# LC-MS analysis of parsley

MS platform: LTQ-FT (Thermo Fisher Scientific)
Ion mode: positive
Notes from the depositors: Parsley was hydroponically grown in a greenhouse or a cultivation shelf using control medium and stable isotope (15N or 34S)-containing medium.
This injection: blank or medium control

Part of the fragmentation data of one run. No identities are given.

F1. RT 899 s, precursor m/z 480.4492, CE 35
[382.693, 33]
[392.150, 33]
[395.260, 34]
[422.058, 26]
[435.058, 27]
[437.807, 25]
[438.923, 100]
[439.978, 56]
[461.803, 22]
[463.201, 42]

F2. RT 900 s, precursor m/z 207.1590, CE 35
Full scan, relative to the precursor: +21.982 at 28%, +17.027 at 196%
[88.872, 25]
[119.026, 2]
[133.063, 49]
[145.017, 38]
[149.135, 2]
[151.045, 100]
[160.983, 4]
[177.100, 8]
[189.135, 11]
[192.865, 3]

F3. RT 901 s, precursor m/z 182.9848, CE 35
[122.940, 1]
[141.976, 100]
[164.958, 2]

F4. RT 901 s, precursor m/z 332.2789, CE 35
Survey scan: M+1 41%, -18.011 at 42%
[108.997, 6]
[175.836, 8]
[254.025, 7]
[256.100, 21]
[285.920, 9]
[286.903, 11]
[290.836, 75]
[296.926, 7]
[313.884, 100]
[314.911, 58]

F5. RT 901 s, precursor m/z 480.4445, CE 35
[374.036, 21]
[408.842, 18]
[423.280, 86]
[434.145, 53]
[437.985, 16]
[439.161, 50]
[448.192, 17]
[461.966, 100]
[462.927, 61]
[464.881, 21]

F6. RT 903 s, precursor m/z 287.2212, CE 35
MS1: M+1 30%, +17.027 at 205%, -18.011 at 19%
[162.982, 33]
[175.136, 31]
[186.956, 21]
[198.939, 20]
[222.968, 26]
[225.009, 54]
[231.070, 19]
[241.936, 19]
[269.158, 100]
[270.085, 30]

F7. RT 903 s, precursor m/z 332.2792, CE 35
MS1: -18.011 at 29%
[269.067, 30]
[286.912, 19]
[288.917, 8]
[290.841, 67]
[296.046, 10]
[296.858, 11]
[309.004, 27]
[314.129, 100]
[317.362, 11]
[324.731, 8]

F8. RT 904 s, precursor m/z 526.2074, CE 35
[198.219, 48]
[411.857, 39]
[480.938, 100]
[485.498, 26]
[490.322, 94]
[507.586, 58]

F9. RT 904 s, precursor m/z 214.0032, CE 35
[88.009, 7]
[95.102, 2]
[109.044, 1]
[116.986, 1]
[157.984, 21]
[172.877, 100]
[186.092, 2]
[195.247, 5]
[196.017, 13]
[197.081, 7]

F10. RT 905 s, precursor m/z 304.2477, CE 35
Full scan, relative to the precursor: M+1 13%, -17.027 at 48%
[199.104, 11]
[226.950, 2]
[240.970, 2]
[244.890, 2]
[262.876, 17]
[263.871, 5]
[272.017, 2]
[284.784, 2]
[286.272, 60]
[287.023, 100]

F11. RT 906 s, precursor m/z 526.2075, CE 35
[269.905, 32]
[375.005, 16]
[479.988, 30]
[483.913, 46]
[484.523, 40]
[485.354, 100]
[490.929, 48]
[507.515, 52]
[509.319, 98]
[510.761, 43]

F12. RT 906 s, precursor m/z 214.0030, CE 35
[87.953, 3]
[102.043, 4]
[110.989, 2]
[157.997, 25]
[171.130, 2]
[172.988, 100]
[177.118, 4]
[195.135, 10]
[195.968, 8]
[197.038, 3]

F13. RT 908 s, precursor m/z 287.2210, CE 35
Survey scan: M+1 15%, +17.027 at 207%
[148.980, 21]
[160.877, 30]
[174.903, 34]
[199.242, 27]
[224.890, 77]
[241.021, 24]
[245.881, 37]
[266.790, 26]
[269.231, 100]
[269.910, 35]

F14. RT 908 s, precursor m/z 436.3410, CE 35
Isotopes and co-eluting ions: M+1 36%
[148.992, 1]
[390.275, 4]
[391.050, 100]
[417.991, 3]
[419.182, 1]

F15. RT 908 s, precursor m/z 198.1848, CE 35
[68.969, 47]
[80.975, 52]
[82.912, 100]
[92.932, 49]
[94.970, 43]
[96.932, 100]
[100.093, 36]
[107.008, 61]
[114.002, 39]
[121.053, 62]

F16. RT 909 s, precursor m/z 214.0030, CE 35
[87.916, 3]
[101.946, 2]
[140.991, 2]
[157.886, 24]
[172.973, 100]
[191.041, 2]
[193.000, 1]
[194.995, 7]
[195.926, 18]
[197.029, 2]

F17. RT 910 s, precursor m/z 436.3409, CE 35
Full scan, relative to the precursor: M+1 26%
[149.096, 3]
[279.045, 1]
[390.902, 100]
[395.029, 1]
[417.827, 2]
[418.907, 2]

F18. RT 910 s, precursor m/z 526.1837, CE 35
[414.036, 100]
[431.992, 52]
[463.389, 55]
[480.872, 51]
[482.021, 79]
[485.579, 63]
[490.685, 85]
[495.308, 84]
[507.684, 96]
[508.656, 52]

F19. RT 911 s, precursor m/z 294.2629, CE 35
[173.018, 2]
[230.205, 1]
[249.102, 100]
[252.871, 8]
[261.912, 1]
[270.799, 2]
[276.042, 3]
[276.959, 3]

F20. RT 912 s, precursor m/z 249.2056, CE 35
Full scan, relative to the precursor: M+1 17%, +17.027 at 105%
[100.977, 7]
[115.048, 22]
[116.983, 10]
[173.030, 100]
[174.957, 10]
[191.062, 3]
[193.087, 2]
[203.011, 1]
[207.894, 3]
[231.009, 8]

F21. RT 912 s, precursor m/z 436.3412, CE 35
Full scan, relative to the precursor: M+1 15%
[278.731, 2]
[390.976, 100]
[418.088, 1]

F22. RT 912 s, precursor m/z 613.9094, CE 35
[270.895, 38]
[357.309, 55]
[568.494, 59]
[598.399, 32]
[607.186, 100]

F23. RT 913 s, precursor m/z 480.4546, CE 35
[318.788, 37]
[327.201, 16]
[406.852, 12]
[438.831, 100]
[440.171, 12]
[447.869, 46]
[451.234, 12]
[461.961, 77]
[465.438, 48]

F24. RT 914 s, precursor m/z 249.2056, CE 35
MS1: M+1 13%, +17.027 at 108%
[101.015, 6]
[114.890, 30]
[116.932, 12]
[158.971, 1]
[173.026, 100]
[174.867, 9]
[190.983, 3]
[192.981, 4]
[203.068, 2]
[231.003, 10]

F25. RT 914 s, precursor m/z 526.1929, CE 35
[395.171, 29]
[445.896, 100]
[461.974, 35]
[466.042, 92]
[485.144, 30]
[508.783, 79]
[509.593, 95]
[512.984, 30]

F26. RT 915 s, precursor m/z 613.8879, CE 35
[445.181, 44]
[525.156, 29]
[525.948, 100]
[550.080, 65]
[567.827, 42]
[595.648, 34]
[596.309, 71]

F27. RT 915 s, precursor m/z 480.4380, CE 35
[195.207, 16]
[364.126, 37]
[401.114, 20]
[434.064, 37]
[436.767, 12]
[439.348, 14]
[448.091, 20]
[461.775, 100]
[464.688, 20]
[465.790, 52]

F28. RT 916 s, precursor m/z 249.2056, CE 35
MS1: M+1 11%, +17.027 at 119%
[100.995, 9]
[114.894, 31]
[116.905, 10]
[132.998, 2]
[173.029, 100]
[174.960, 8]
[193.218, 3]
[207.965, 1]
[216.892, 1]
[231.004, 9]

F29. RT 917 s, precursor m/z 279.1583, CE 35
[108.992, 2]
[149.021, 36]
[167.057, 8]
[200.854, 3]
[204.757, 100]
[221.135, 4]
[235.147, 2]
[237.862, 25]
[243.211, 4]
[261.054, 17]

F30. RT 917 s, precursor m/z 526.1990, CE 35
[223.997, 45]
[395.725, 25]
[508.121, 100]

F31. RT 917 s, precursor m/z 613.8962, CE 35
[271.116, 18]
[579.721, 35]
[596.844, 100]

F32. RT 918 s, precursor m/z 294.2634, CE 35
[144.814, 1]
[170.121, 1]
[172.947, 2]
[248.971, 100]
[252.879, 9]
[261.920, 1]
[276.194, 3]
[277.298, 1]

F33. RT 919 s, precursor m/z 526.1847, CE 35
[394.414, 41]
[463.316, 34]
[479.979, 13]
[482.871, 19]
[484.284, 26]
[486.134, 31]
[508.214, 100]
[509.203, 10]
[515.741, 10]

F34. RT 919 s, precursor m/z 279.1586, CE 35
[94.992, 3]
[148.971, 25]
[167.036, 5]
[204.166, 14]
[204.836, 100]
[223.016, 3]
[235.179, 4]
[237.826, 34]
[243.279, 3]
[261.091, 18]

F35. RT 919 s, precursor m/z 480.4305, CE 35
[382.448, 60]
[389.253, 47]
[400.950, 27]
[422.427, 58]
[434.093, 40]
[435.366, 44]
[439.003, 46]
[443.329, 29]
[461.965, 81]
[462.866, 100]

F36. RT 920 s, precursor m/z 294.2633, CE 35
[172.830, 1]
[212.150, 1]
[230.846, 1]
[249.040, 100]
[249.930, 3]
[251.000, 1]
[252.915, 6]
[276.042, 5]
[276.868, 6]

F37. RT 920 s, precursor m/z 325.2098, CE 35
[212.186, 2]
[268.106, 29]
[269.267, 100]
[279.315, 2]
[280.092, 2]
[282.916, 2]
[307.321, 2]
[309.154, 1]

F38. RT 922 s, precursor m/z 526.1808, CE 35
[283.019, 62]
[411.999, 46]
[454.137, 30]
[480.728, 100]
[481.908, 76]
[490.971, 58]
[502.467, 23]
[508.040, 79]
[508.768, 36]
[510.008, 21]

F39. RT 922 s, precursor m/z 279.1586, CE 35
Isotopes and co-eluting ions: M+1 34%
[148.975, 29]
[166.904, 11]
[201.032, 2]
[203.226, 3]
[204.033, 4]
[204.880, 100]
[221.207, 3]
[237.944, 34]
[255.722, 3]
[261.065, 10]

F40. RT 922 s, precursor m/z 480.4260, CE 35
[197.878, 35]
[382.140, 39]
[420.084, 62]
[422.304, 42]
[438.813, 100]
[462.042, 52]

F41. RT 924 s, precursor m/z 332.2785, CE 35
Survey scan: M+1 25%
[151.038, 11]
[234.183, 25]
[286.062, 42]
[286.965, 21]
[291.134, 74]
[297.001, 14]
[299.920, 20]
[303.098, 18]
[313.925, 100]
[315.007, 51]

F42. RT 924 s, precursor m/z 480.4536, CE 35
[345.830, 17]
[401.067, 22]
[417.877, 21]
[420.942, 13]
[434.063, 54]
[438.984, 8]
[439.893, 30]
[462.015, 100]
[463.775, 17]

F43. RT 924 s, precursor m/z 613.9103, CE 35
[269.976, 61]
[285.112, 25]
[357.231, 71]
[373.691, 45]
[567.809, 74]
[597.401, 100]

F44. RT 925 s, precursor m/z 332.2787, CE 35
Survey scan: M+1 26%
[168.208, 7]
[254.049, 8]
[269.287, 19]
[282.827, 10]
[286.086, 17]
[286.805, 8]
[290.928, 45]
[299.891, 12]
[313.740, 100]
[314.915, 86]

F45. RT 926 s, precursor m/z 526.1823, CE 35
[251.188, 8]
[282.946, 18]
[342.380, 7]
[480.817, 14]
[490.151, 100]
[491.281, 26]
[506.921, 13]
[507.603, 40]
[508.540, 13]

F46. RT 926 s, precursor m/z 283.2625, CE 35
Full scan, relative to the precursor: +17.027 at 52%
[94.894, 18]
[97.080, 10]
[108.969, 8]
[121.072, 12]
[123.072, 7]
[135.093, 25]
[149.078, 19]
[163.145, 9]
[265.148, 100]
[267.108, 17]

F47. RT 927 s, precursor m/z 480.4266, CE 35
[416.456, 30]
[418.483, 15]
[434.129, 100]
[439.860, 10]
[443.988, 26]
[447.990, 19]
[453.058, 15]
[461.976, 15]
[462.777, 79]
[463.861, 17]

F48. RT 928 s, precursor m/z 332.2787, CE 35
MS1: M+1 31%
[227.186, 12]
[268.802, 38]
[286.925, 25]
[290.988, 100]
[292.129, 21]
[296.985, 22]
[304.086, 14]
[313.232, 12]
[313.949, 77]
[314.711, 38]

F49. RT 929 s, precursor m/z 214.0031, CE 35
[82.939, 2]
[88.045, 5]
[101.896, 3]
[120.964, 2]
[141.043, 2]
[157.934, 39]
[172.916, 100]
[177.058, 7]
[196.191, 13]
[197.040, 5]

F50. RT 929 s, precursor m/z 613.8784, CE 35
[266.874, 36]
[286.763, 50]
[355.978, 30]
[357.178, 72]
[371.995, 100]
[567.829, 62]
[597.183, 60]

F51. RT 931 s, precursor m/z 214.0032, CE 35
[87.990, 3]
[96.877, 3]
[102.000, 2]
[157.946, 16]
[170.854, 2]
[172.998, 100]
[177.094, 2]
[195.096, 6]
[195.979, 7]
[197.203, 4]

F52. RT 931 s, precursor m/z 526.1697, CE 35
[327.350, 60]
[461.901, 90]
[467.440, 42]
[482.956, 85]
[491.088, 83]
[499.881, 41]
[506.053, 81]
[507.991, 100]
[510.279, 40]
[510.937, 74]

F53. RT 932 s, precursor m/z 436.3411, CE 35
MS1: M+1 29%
[149.121, 2]
[279.216, 1]
[390.339, 11]
[390.960, 100]

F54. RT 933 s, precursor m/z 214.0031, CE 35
[87.969, 5]
[141.036, 3]
[153.019, 1]
[158.003, 23]
[169.900, 2]
[172.890, 100]
[177.159, 2]
[195.144, 7]
[196.091, 12]
[197.135, 5]

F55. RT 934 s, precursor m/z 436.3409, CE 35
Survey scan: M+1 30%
[259.899, 1]
[279.093, 1]
[390.400, 13]
[391.115, 100]
[417.850, 2]

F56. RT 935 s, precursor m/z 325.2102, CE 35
[212.016, 3]
[213.136, 3]
[268.177, 41]
[269.221, 100]
[279.094, 1]
[280.028, 3]
[283.243, 1]
[283.997, 1]
[307.056, 4]

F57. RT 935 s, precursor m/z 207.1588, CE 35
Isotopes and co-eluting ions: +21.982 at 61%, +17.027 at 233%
[89.040, 23]
[101.011, 3]
[107.031, 3]
[119.077, 2]
[133.044, 58]
[145.085, 32]
[151.074, 100]
[179.065, 2]
[189.092, 7]
[190.905, 5]

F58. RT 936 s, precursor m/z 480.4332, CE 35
[263.874, 22]
[349.260, 20]
[381.931, 20]
[418.020, 33]
[434.409, 29]
[438.900, 58]
[443.763, 34]
[458.121, 58]
[461.750, 100]
[463.025, 37]

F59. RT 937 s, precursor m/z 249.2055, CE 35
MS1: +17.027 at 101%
[100.940, 8]
[114.867, 32]
[116.946, 15]
[159.001, 2]
[173.111, 100]
[191.143, 2]
[193.049, 5]
[203.032, 4]
[207.845, 4]
[230.975, 16]

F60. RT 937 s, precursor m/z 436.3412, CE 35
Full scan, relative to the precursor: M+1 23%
[148.961, 6]
[278.745, 5]
[390.957, 100]
[395.766, 1]
[417.990, 4]
[418.934, 2]

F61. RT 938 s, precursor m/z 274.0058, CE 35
[159.066, 45]
[160.927, 100]
[162.832, 52]
[232.919, 100]
[245.296, 51]
[246.208, 60]
[250.834, 51]
[255.953, 65]
[257.078, 44]
[265.057, 57]

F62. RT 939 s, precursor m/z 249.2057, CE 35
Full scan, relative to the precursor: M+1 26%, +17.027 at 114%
[100.999, 7]
[114.903, 31]
[116.940, 11]
[133.062, 2]
[172.885, 100]
[174.992, 9]
[191.101, 1]
[193.002, 2]
[207.953, 2]
[230.987, 11]

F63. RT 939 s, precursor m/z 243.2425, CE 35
[135.064, 7]
[153.048, 12]
[182.780, 6]
[198.219, 100]
[201.242, 13]
[201.959, 14]
[207.160, 6]
[212.951, 6]
[225.142, 44]
[227.048, 11]

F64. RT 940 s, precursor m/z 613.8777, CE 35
[281.118, 31]
[567.778, 100]
[595.850, 23]
[597.126, 24]
[598.337, 41]

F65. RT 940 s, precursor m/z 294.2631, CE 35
[173.097, 2]
[249.005, 100]
[252.842, 3]
[276.185, 5]

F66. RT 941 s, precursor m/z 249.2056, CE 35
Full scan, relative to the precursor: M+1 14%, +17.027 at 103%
[100.960, 5]
[114.932, 33]
[116.924, 12]
[133.000, 3]
[172.917, 100]
[175.120, 4]
[193.118, 3]
[203.090, 2]
[220.959, 2]
[231.047, 10]

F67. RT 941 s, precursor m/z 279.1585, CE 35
[123.081, 1]
[148.871, 25]
[166.920, 7]
[201.135, 2]
[204.830, 100]
[221.007, 2]
[233.134, 4]
[243.038, 2]
[255.765, 2]
[261.268, 8]

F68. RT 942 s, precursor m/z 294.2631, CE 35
[172.965, 4]
[238.244, 1]
[249.047, 100]
[252.985, 3]
[258.857, 1]
[276.014, 5]
[277.013, 2]

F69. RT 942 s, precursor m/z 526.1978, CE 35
[395.304, 23]
[450.320, 29]
[463.357, 30]
[466.867, 48]
[480.491, 100]
[485.171, 24]
[490.904, 22]
[497.681, 62]
[507.817, 77]

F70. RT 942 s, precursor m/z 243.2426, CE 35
[144.881, 4]
[182.898, 7]
[197.076, 4]
[198.188, 100]
[201.134, 6]
[202.067, 20]
[207.067, 8]
[211.043, 6]
[225.147, 60]
[227.045, 11]

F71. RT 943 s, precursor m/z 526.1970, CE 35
[412.079, 100]
[427.748, 47]
[467.091, 17]
[477.905, 41]
[480.365, 23]
[494.038, 15]
[509.222, 46]

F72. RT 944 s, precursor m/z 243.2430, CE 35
[135.012, 7]
[141.949, 7]
[171.008, 13]
[172.966, 5]
[198.142, 100]
[201.781, 23]
[207.209, 8]
[225.192, 51]
[226.165, 5]
[226.975, 11]

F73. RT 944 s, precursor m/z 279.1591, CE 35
[109.063, 3]
[139.000, 3]
[148.898, 33]
[161.055, 2]
[167.114, 4]
[204.838, 100]
[237.831, 37]
[243.143, 3]
[251.011, 2]
[261.034, 14]

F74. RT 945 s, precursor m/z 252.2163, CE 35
[150.963, 4]
[196.049, 5]
[207.101, 100]
[210.087, 2]
[210.895, 17]
[220.038, 3]
[224.004, 2]
[234.015, 18]
[235.096, 6]
[235.979, 4]

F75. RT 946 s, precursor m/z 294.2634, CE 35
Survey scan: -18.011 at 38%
[172.979, 2]
[230.961, 1]
[249.086, 100]
[252.801, 3]
[276.010, 4]
[277.182, 2]

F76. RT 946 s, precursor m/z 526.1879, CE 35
[304.140, 40]
[421.909, 29]
[438.399, 38]
[456.710, 49]
[482.111, 70]
[489.960, 98]
[491.515, 38]
[508.780, 100]
[511.065, 41]
[513.066, 97]

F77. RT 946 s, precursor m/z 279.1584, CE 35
[148.943, 28]
[166.984, 7]
[204.256, 8]
[204.945, 100]
[221.090, 3]
[222.976, 4]
[235.109, 4]
[237.817, 36]
[243.275, 5]
[261.110, 13]

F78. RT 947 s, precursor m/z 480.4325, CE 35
[392.431, 38]
[397.849, 48]
[419.993, 29]
[434.102, 83]
[437.285, 57]
[438.701, 51]
[439.655, 83]
[455.690, 40]
[462.034, 54]
[462.791, 100]

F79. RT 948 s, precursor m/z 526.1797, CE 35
[434.314, 51]
[449.439, 67]
[466.407, 100]
[480.424, 91]
[484.829, 86]
[485.824, 47]
[508.875, 51]

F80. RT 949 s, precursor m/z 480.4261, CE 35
[390.848, 22]
[393.399, 24]
[424.839, 27]
[433.979, 36]
[438.802, 58]
[444.201, 44]
[450.878, 72]
[462.000, 69]
[462.701, 100]
[464.721, 53]

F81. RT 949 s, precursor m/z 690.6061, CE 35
[532.091, 61]
[547.272, 100]
[592.875, 40]
[646.787, 67]
[663.563, 51]

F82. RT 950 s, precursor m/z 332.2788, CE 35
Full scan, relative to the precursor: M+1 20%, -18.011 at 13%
[252.879, 13]
[253.811, 14]
[269.126, 9]
[286.194, 7]
[286.867, 11]
[290.915, 46]
[296.798, 7]
[313.937, 100]
[314.861, 26]
[317.107, 12]

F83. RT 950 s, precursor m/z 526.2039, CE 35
[169.938, 35]
[342.982, 36]
[395.792, 41]
[434.318, 19]
[436.074, 100]
[482.770, 21]
[484.570, 50]
[485.467, 21]
[498.036, 17]
[507.814, 25]

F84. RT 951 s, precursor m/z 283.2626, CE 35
[94.940, 17]
[109.006, 12]
[120.974, 9]
[135.058, 14]
[148.989, 13]
[241.253, 11]
[242.064, 10]
[247.288, 47]
[265.185, 100]
[266.939, 13]

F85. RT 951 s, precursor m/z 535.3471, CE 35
[265.178, 4]
[267.072, 15]
[281.101, 31]
[282.870, 2]
[285.050, 2]
[489.169, 1]
[489.777, 2]
[517.921, 2]
[519.235, 100]
[519.854, 2]

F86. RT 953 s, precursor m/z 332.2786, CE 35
[233.936, 9]
[235.112, 8]
[253.876, 6]
[286.273, 8]
[287.210, 6]
[290.942, 32]
[299.767, 6]
[309.895, 12]
[313.966, 100]
[315.132, 12]

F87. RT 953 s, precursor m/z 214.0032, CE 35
[80.934, 3]
[87.927, 5]
[101.978, 3]
[121.139, 3]
[127.072, 3]
[157.934, 45]
[172.914, 100]
[195.099, 14]
[196.158, 11]
[196.989, 3]

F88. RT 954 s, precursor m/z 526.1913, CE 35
[270.314, 36]
[435.476, 60]
[438.060, 78]
[466.482, 63]
[485.063, 100]
[489.919, 77]
[508.121, 94]
[509.913, 73]

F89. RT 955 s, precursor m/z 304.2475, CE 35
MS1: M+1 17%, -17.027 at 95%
[199.042, 8]
[257.960, 3]
[258.898, 3]
[262.036, 1]
[262.961, 23]
[263.923, 2]
[276.016, 1]
[280.818, 6]
[285.954, 9]
[286.855, 100]

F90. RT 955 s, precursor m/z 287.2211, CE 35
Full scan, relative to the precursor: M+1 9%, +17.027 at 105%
[124.857, 25]
[163.097, 19]
[174.906, 52]
[199.081, 37]
[224.938, 53]
[240.997, 21]
[245.009, 18]
[245.960, 33]
[269.163, 100]
[270.197, 23]

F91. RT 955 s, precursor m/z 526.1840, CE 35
[339.665, 39]
[455.162, 31]
[477.244, 38]
[479.774, 52]
[484.728, 32]
[497.408, 70]
[507.666, 100]

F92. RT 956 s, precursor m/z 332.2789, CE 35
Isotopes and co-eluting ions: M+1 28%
[156.026, 7]
[233.848, 11]
[253.999, 10]
[254.771, 9]
[269.109, 14]
[273.933, 7]
[286.169, 11]
[287.147, 26]
[290.910, 53]
[313.950, 100]

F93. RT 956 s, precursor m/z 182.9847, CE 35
[104.975, 2]
[123.067, 2]
[141.837, 100]
[165.061, 3]

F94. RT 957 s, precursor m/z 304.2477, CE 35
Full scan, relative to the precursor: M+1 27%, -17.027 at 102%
[190.237, 3]
[199.071, 18]
[240.796, 3]
[244.889, 4]
[262.795, 30]
[263.824, 5]
[280.775, 11]
[286.265, 60]
[287.024, 100]
[288.879, 3]

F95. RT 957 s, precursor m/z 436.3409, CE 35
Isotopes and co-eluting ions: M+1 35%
[259.146, 2]
[261.141, 1]
[390.919, 100]
[418.058, 1]
[418.771, 1]

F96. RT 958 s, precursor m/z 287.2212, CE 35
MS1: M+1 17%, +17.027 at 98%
[124.987, 19]
[174.909, 36]
[187.059, 21]
[199.118, 19]
[222.917, 29]
[225.025, 25]
[231.177, 11]
[266.953, 11]
[269.294, 100]
[270.162, 12]

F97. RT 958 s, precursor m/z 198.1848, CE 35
[68.937, 48]
[81.027, 47]
[82.973, 100]
[93.044, 41]
[94.865, 49]
[96.965, 89]
[107.048, 47]
[110.862, 42]
[121.068, 46]
[128.093, 33]

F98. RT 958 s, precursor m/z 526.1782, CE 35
[270.283, 57]
[467.269, 58]
[470.386, 35]
[471.781, 52]
[480.177, 66]
[484.714, 91]
[490.579, 40]
[508.101, 55]
[510.834, 50]
[521.835, 100]

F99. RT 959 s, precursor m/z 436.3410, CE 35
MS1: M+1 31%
[149.023, 2]
[278.929, 2]
[351.774, 1]
[391.045, 100]
[421.095, 1]

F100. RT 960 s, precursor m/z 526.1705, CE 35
[269.083, 20]
[429.952, 23]
[451.873, 9]
[453.004, 24]
[467.028, 100]
[479.952, 76]
[484.398, 21]
[491.264, 33]
[507.941, 83]

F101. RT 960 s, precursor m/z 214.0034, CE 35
[87.890, 11]
[101.904, 5]
[140.922, 10]
[157.926, 33]
[168.103, 7]
[171.795, 6]
[172.939, 100]
[177.040, 6]
[195.087, 8]
[195.960, 16]

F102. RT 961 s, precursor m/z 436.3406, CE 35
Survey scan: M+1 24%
[149.007, 3]
[260.787, 1]
[278.908, 2]
[390.941, 100]
[391.713, 2]

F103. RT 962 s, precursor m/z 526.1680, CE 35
[323.141, 25]
[421.268, 10]
[426.021, 16]
[461.798, 21]
[466.897, 7]
[484.838, 20]
[490.757, 100]
[502.532, 9]
[507.558, 24]
[508.958, 13]

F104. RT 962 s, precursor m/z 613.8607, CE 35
[357.179, 72]
[567.687, 100]
[585.363, 60]

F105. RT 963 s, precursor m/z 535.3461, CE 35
[249.058, 3]
[265.262, 2]
[267.146, 10]
[281.053, 41]
[282.969, 3]
[298.742, 5]
[499.329, 1]
[516.963, 1]
[518.782, 12]
[519.398, 100]

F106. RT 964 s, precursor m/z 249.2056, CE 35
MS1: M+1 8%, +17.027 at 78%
[100.958, 5]
[114.917, 35]
[116.895, 11]
[133.145, 2]
[158.858, 4]
[172.918, 100]
[175.023, 4]
[192.987, 3]
[203.130, 1]
[230.980, 9]

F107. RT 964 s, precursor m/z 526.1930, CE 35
[443.209, 42]
[466.739, 36]
[471.800, 64]
[485.051, 26]
[508.047, 47]
[508.947, 24]
[512.027, 100]

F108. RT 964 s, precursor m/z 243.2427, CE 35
[153.083, 6]
[182.976, 2]
[187.129, 5]
[196.839, 3]
[198.244, 100]
[202.102, 7]
[207.126, 5]
[214.957, 7]
[225.134, 50]
[226.924, 5]

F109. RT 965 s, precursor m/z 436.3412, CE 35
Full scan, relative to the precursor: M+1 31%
[225.215, 1]
[260.096, 2]
[261.152, 1]
[285.948, 1]
[391.465, 26]
[392.133, 100]
[395.808, 4]
[401.454, 2]
[418.894, 3]
[421.283, 3]

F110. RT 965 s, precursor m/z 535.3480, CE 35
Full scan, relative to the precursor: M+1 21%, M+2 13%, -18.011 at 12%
[249.108, 3]
[267.004, 11]
[281.129, 37]
[298.878, 4]
[489.967, 1]
[516.770, 7]
[519.309, 100]

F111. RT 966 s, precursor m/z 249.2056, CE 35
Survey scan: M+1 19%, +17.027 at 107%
[101.018, 7]
[114.868, 30]
[116.901, 12]
[133.017, 2]
[158.969, 6]
[172.986, 100]
[174.925, 7]
[193.019, 5]
[203.161, 2]
[231.146, 8]

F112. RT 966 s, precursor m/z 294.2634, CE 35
[172.935, 4]
[249.121, 100]
[253.036, 4]
[275.823, 2]

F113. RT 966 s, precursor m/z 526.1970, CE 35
[366.901, 67]
[394.126, 100]
[428.314, 38]
[438.092, 38]
[478.443, 49]
[480.386, 38]
[485.409, 68]
[490.024, 31]
[507.660, 61]
[509.741, 45]

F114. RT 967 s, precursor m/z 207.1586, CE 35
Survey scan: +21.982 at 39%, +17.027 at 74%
[89.001, 21]
[122.985, 3]
[133.042, 48]
[145.042, 33]
[151.010, 100]
[161.038, 3]
[165.912, 6]
[178.892, 4]
[189.018, 7]
[190.978, 3]

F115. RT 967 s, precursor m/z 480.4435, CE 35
[345.857, 35]
[392.202, 16]
[400.932, 38]
[433.966, 36]
[435.051, 55]
[438.968, 89]
[443.789, 16]
[450.915, 31]
[462.075, 100]
[463.107, 70]

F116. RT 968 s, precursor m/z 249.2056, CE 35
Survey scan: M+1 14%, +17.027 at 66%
[100.898, 7]
[114.886, 32]
[116.894, 10]
[123.055, 1]
[158.969, 4]
[172.922, 100]
[174.915, 9]
[193.162, 2]
[203.034, 2]
[230.931, 13]

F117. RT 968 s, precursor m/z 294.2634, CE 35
[173.044, 2]
[175.107, 1]
[248.995, 100]
[252.897, 4]
[275.947, 4]

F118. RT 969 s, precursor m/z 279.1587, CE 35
[94.991, 12]
[148.966, 99]
[166.964, 33]
[221.144, 35]
[232.972, 23]
[235.072, 12]
[237.729, 100]
[251.172, 11]
[260.915, 59]
[264.048, 12]
